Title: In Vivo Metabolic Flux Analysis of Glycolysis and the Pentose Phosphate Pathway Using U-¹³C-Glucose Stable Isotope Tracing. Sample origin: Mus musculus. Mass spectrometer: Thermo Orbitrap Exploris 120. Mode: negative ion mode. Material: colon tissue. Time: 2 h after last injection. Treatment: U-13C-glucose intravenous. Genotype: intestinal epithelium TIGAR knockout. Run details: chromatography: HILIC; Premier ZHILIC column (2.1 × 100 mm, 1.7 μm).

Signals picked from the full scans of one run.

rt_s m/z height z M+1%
386 402.995 9.0e5 1 16
386 564.952 6.7e5 1 29
386 268.937 3.9e5 1 24
386 540.878 3.2e5 1 45
386 655.820 2.7e5 - -
386 538.881 8.6e5 2 33
386 269.436 7.9e5 2 16
386 459.912 5.1e5 1 11
386 458.915 2.5e5 - -
387 316.779 8.7e5 - -
387 427.851 4.7e5 - -
387 600.897 3.5e5 1 22
387 140.965 2.9e5 - -
387 200.851 2.7e5 - -
387 196.895 7.5e5 - -
387 184.955 4.7e5 1 19
387 111.009 1.3e6 - -
387 112.012 2.9e5 - -
388 294.831 1.9e6 - -
388 452.930 8.7e5 1 15
388 99.926 3.6e5 - -
388 273.038 3.6e5 - -
388 117.929 1.4e6 - -
388 317.779 3.5e5 - -
388 374.986 2.8e5 - -
388 707.016 2.4e5 - -
388 215.859 2.9e5 - -
388 295.831 5.9e5 - -
389 89.024 7.5e5 - -
389 190.986 2.8e5 - -
389 135.895 2.7e5 - -
390 196.895 7.1e5 - -
390 195.906 1.7e6 - -
390 192.911 5.8e5 - -
390 96.970 4.2e5 - -
391 176.895 5.4e5 - -
391 99.926 3.6e5 - -
391 118.927 3.5e5 - -
391 652.046 3.2e5 1 24
391 325.520 3.2e5 - -
391 89.024 7.0e5 - -
391 266.900 5.7e5 1 9
392 196.895 1.6e6 - -
392 178.884 3.8e5 - -
392 442.017 2.2e6 1 16
392 78.959 1.8e6 - -
392 236.971 1.5e6 - -
392 498.934 8.2e5 1 24
392 192.911 6.0e5 - -
392 497.937 5.3e5 - -
392 166.975 2.6e5 1 15
393 112.012 3.1e5 - -
393 99.926 3.0e5 - -
394 112.012 4.5e5 - -
394 784.003 2.7e5 - -
394 114.949 4.5e5 - -
394 785.002 2.9e5 1 63
395 113.015 2.8e5 - -
395 78.959 6.5e5 - -
395 696.023 3.8e5 2 127
395 679.054 2.4e5 - -
396 112.052 1.1e6 - -
396 114.949 5.7e5 - -
396 669.564 5.3e5 - -
396 74.119 3.2e5 - -
396 175.018 2.6e5 - -
396 113.015 3.9e5 - -
396 362.994 2.1e6 1 13
396 361.996 1.3e6 - -
396 128.035 9.6e5 1 12
396 667.564 9.5e5 - -
396 89.024 8.8e5 - -
396 196.895 8.6e5 - -
396 159.939 5.5e5 - -
396 232.954 3.1e5 - -
396 394.966 2.6e5 - -
397 173.009 8.8e5 - -
397 87.009 7.5e5 - -
397 168.989 7.2e5 - -
397 363.992 5.8e5 - -
397 1003.099 5.3e5 2 68
397 671.058 5.3e5 1 35
397 129.019 5.0e5 - -
397 115.004 4.3e5 - -
397 254.078 3.6e5 1 20
397 99.926 3.2e5 - -
397 1002.099 2.9e5 - -
397 130.999 2.5e5 - -
397 174.013 2.5e5 - -
397 272.089 2.0e6 1 15
397 334.026 1.5e6 1 19
397 711.070 1.5e6 1 43
397 112.012 1.4e6 - -
397 306.077 1.3e6 1 18
397 133.014 1.2e6 1 18
397 403.986 7.5e5 1 15
397 338.049 7.2e5 1 18
397 286.050 6.1e5 1 15
397 113.015 5.0e5 - -
397 194.030 4.4e5 - -
397 201.071 3.6e5 1 23
397 538.022 3.0e5 - -
397 671.072 4.9e5 - -
397 203.050 4.3e5 1 16
397 296.063 3.2e5 - -
397 143.046 2.6e5 - -
397 402.995 1.1e6 1 11
397 633.127 4.4e5 1 44
397 335.024 3.1e5 2 36
397 74.230 3.0e5 - -
398 585.047 1.3e6 1 25
398 668.564 1.1e6 - -
398 334.527 5.4e5 2 55
398 323.975 4.2e5 - -
398 85.029 4.0e5 - -
398 1002.599 3.5e5 - -
398 175.018 3.2e5 - -
398 134.895 8.8e5 - -
398 1004.600 2.6e5 - -
398 582.037 1.7e6 1 56
398 581.034 1.5e6 - -
398 196.895 8.7e5 - -
398 584.044 7.0e5 - -
398 134.047 3.7e5 - -
399 192.911 5.5e5 - -
399 176.895 4.7e5 - -
400 192.911 6.4e5 - -
400 176.895 5.4e5 - -
401 214.859 1.6e6 - -
401 89.024 7.6e5 - -
402 136.892 7.7e5 - -
402 176.895 6.3e5 - -
402 112.052 9.2e5 - -
402 304.979 3.0e5 - -
403 190.986 3.4e5 - -
403 135.895 2.9e5 - -
404 99.926 3.9e5 - -
404 192.911 6.9e5 - -
404 168.989 5.7e5 - -
404 176.895 5.5e5 - -
404 195.906 1.8e6 - -
404 201.025 5.9e5 - -
405 179.056 2.9e5 - -
405 112.052 9.5e5 - -
405 176.895 6.2e5 - -
405 190.986 3.5e5 - -
405 89.024 7.1e5 - -
406 114.934 7.1e5 - -
407 89.024 7.1e5 - -
407 136.892 7.6e5 - -
408 192.911 6.2e5 - -
408 112.052 9.2e5 - -
409 168.989 5.8e5 - -
409 117.929 1.6e6 - -
409 191.984 9.7e5 - -
409 118.927 4.7e5 - -
409 136.892 8.1e5 - -
410 99.926 3.8e5 - -
410 411.936 3.5e5 - -
410 176.895 5.4e5 - -
411 192.911 5.9e5 - -
411 135.895 3.0e5 - -
411 195.906 1.7e6 - -
412 89.024 6.9e5 - -
413 89.024 6.4e5 - -
413 134.047 3.4e5 - -
414 190.986 3.7e5 - -
414 236.977 5.4e5 1 21
415 99.926 4.2e5 - -
415 192.911 6.1e5 - -
415 141.017 5.9e5 - -
415 176.895 5.9e5 - -
415 201.025 5.2e5 - -
415 173.104 3.7e5 - -
415 134.047 3.3e5 1 15
415 99.926 3.8e5 - -
416 168.989 6.5e5 - -
417 89.024 6.4e5 - -
417 176.895 4.9e5 - -
417 176.895 5.1e5 - -
418 195.906 1.7e6 - -
418 168.989 6.5e5 - -
418 201.025 5.4e5 - -
419 141.017 4.9e5 - -
419 89.024 6.5e5 - -
419 135.895 2.6e5 - -
420 112.052 9.5e5 - -
420 201.025 4.8e5 - -
420 190.986 4.0e5 - -
420 134.047 3.0e5 - -
420 135.895 3.0e5 - -
421 99.926 3.6e5 - -
421 173.104 2.7e5 - -
421 192.911 5.6e5 - -
421 201.025 6.1e5 - -
421 369.925 4.2e5 - -
421 117.929 1.7e6 - -
421 114.934 7.8e5 - -
422 168.989 6.1e5 1 4
423 78.959 3.0e5 - -
423 238.969 3.3e5 1 8
423 134.047 2.7e5 1 8
423 236.971 2.1e6 - -
423 112.052 9.4e5 - -
423 99.926 3.4e5 - -
423 538.895 2.4e5 - -
424 176.895 4.5e5 - -
424 481.977 3.2e5 - -
425 268.944 2.5e5 - -
426 201.025 6.0e5 - -
426 192.911 4.9e5 - -
426 199.851 6.9e5 - -
426 99.926 3.3e5 - -
427 114.934 7.1e5 - -
427 134.047 3.4e5 1 9
427 117.929 1.5e6 - -
427 89.024 6.5e5 - -
427 168.989 6.4e5 - -
427 135.895 2.7e5 - -
428 99.926 3.4e5 - -
428 242.873 2.7e5 - -
428 236.870 3.0e5 - -
428 239.871 2.5e5 - -
428 201.025 5.3e5 - -
428 192.911 4.2e5 - -
428 338.795 3.9e5 - -
428 334.798 3.0e5 - -
429 340.796 5.4e5 - -
429 337.796 3.6e5 - -
429 240.871 6.8e5 - -
430 89.024 5.6e5 - -
430 238.870 4.6e5 - -
430 237.871 4.4e5 - -
430 168.989 7.1e5 - -
430 234.872 4.5e5 - -
430 112.052 8.8e5 - -
430 370.923 4.8e5 - -
431 192.911 4.3e5 - -
431 134.047 3.0e5 - -
433 89.024 6.1e5 - -
433 190.986 3.5e5 - -
433 176.895 3.9e5 - -
434 89.024 5.5e5 - -
434 235.979 3.3e5 - -
434 192.911 4.7e5 - -
434 99.926 3.6e5 - -
435 176.895 4.2e5 - -
436 89.024 5.9e5 - -
436 99.926 4.0e5 - -
437 141.017 5.2e5 - -
437 176.895 4.3e5 - -
437 134.047 3.0e5 - -
437 135.895 2.9e5 - -
438 136.892 8.1e5 - -
438 192.911 5.1e5 - -
439 117.929 1.7e6 - -
439 136.892 8.0e5 - -
439 168.989 6.8e5 1 6
439 176.895 4.4e5 - -
439 195.906 1.4e6 - -
439 190.986 3.5e5 - -
440 195.906 1.4e6 - -
440 114.934 8.2e5 - -
440 99.926 3.9e5 - -
441 145.098 4.8e5 - -
441 135.895 2.9e5 - -
442 176.895 4.0e5 - -
442 98.949 2.4e5 - -
443 89.024 5.6e5 - -
443 322.058 2.7e5 - -
443 168.989 7.4e5 - -
443 99.926 3.7e5 - -
444 176.895 4.0e5 - -
444 190.986 3.5e5 - -
445 195.906 1.2e6 - -
445 201.025 4.7e5 - -
446 99.926 3.5e5 - -
446 89.024 5.3e5 - -
446 192.911 4.3e5 - -
446 218.958 2.9e5 - -
446 112.052 9.3e5 - -
448 190.986 3.2e5 - -
448 136.892 8.2e5 - -
449 191.984 8.4e5 - -
449 199.851 5.8e5 - -
449 99.926 3.6e5 - -
449 217.854 2.6e6 - -
449 236.971 1.9e6 - -
449 89.024 5.8e5 - -
450 114.934 7.3e5 - -
451 199.851 5.3e5 - -
451 190.986 3.4e5 1 9
451 135.895 2.9e5 - -
452 89.024 5.2e5 - -
452 118.927 5.1e5 - -
452 99.926 3.3e5 - -
452 145.098 2.5e5 - -
452 217.854 2.5e6 - -
452 141.017 5.4e5 - -
453 176.895 3.9e5 - -
453 117.929 1.7e6 - -
453 114.934 8.0e5 - -
454 168.989 7.3e5 - -
454 201.025 4.9e5 - -
455 117.929 1.6e6 - -
455 99.926 3.2e5 - -
456 135.895 3.2e5 - -
457 99.926 3.8e5 - -
457 118.927 4.3e5 - -
458 201.026 4.9e5 - -
459 89.024 5.1e5 - -
459 192.911 3.3e5 - -
459 201.025 4.5e5 - -
459 176.895 2.8e5 - -
460 112.052 9.4e5 - -
460 114.934 7.4e5 - -
460 141.017 4.7e5 - -
460 192.911 3.3e5 - -
460 89.024 5.1e5 - -
462 199.851 5.0e5 - -
462 99.926 3.4e5 - -
462 89.024 5.1e5 - -
463 199.851 5.3e5 - -
463 168.989 7.4e5 - -
464 192.911 3.3e5 - -
465 190.986 3.2e5 1 8
467 176.895 3.0e5 - -
467 99.926 3.1e5 - -
467 135.895 3.0e5 - -
468 99.926 3.2e5 - -
468 190.986 2.8e5 - -
470 134.047 2.7e5 - -
470 168.989 7.3e5 - -
471 136.892 8.3e5 - -
472 199.851 5.0e5 - -
472 99.926 3.1e5 - -
472 201.025 5.9e5 - -
473 159.939 2.4e5 - -
474 199.851 5.3e5 - -
474 135.895 3.0e5 - -
474 168.989 7.3e5 - -
474 89.024 4.7e5 - -
474 578.901 3.0e5 - -
474 99.926 3.5e5 - -
475 199.851 4.7e5 - -
475 192.911 2.8e5 - -
475 176.895 2.5e5 - -
475 190.986 3.1e5 - -
478 141.017 5.0e5 - -
478 99.926 3.2e5 - -
479 136.892 8.2e5 - -
479 99.926 3.5e5 - -
480 199.851 5.3e5 - -
480 168.989 7.6e5 - -
480 201.025 5.4e5 - -
480 89.024 4.6e5 - -
481 118.927 4.2e5 - -
481 192.911 2.7e5 - -
482 168.989 8.2e5 - -
484 201.025 5.4e5 - -
484 136.892 8.1e5 - -
484 135.895 2.9e5 - -
484 134.047 2.5e5 1 12
485 236.971 1.4e6 - -
485 89.024 4.4e5 - -
486 141.017 4.8e5 - -
487 98.949 2.6e5 - -
487 134.047 2.5e5 - -
487 118.927 4.3e5 - -
488 168.989 7.3e5 - -
489 114.934 7.7e5 - -
489 99.926 3.3e5 - -
489 112.052 7.8e5 - -
489 201.025 5.2e5 - -
489 136.892 8.4e5 - -
490 99.926 3.4e5 - -
491 112.052 7.8e5 - -
491 114.934 7.1e5 - -
491 201.025 5.3e5 - -
491 89.024 4.5e5 - -
491 168.990 7.6e5 - -
492 159.939 2.4e5 - -
492 141.017 4.8e5 - -
492 217.854 2.3e6 - -
492 118.927 3.9e5 - -
493 117.929 1.6e6 - -
493 135.895 3.1e5 1 9
493 98.949 2.6e5 - -
493 112.052 8.0e5 - -
493 118.927 4.2e5 - -
494 114.934 6.9e5 - -
494 136.892 8.5e5 - -
494 159.939 2.5e5 - -
495 134.047 2.4e5 - -
495 117.929 1.5e6 - -
495 118.927 3.9e5 - -
496 98.949 2.6e5 - -
496 99.926 3.3e5 - -
497 89.024 4.5e5 - -
498 112.052 7.7e5 - -
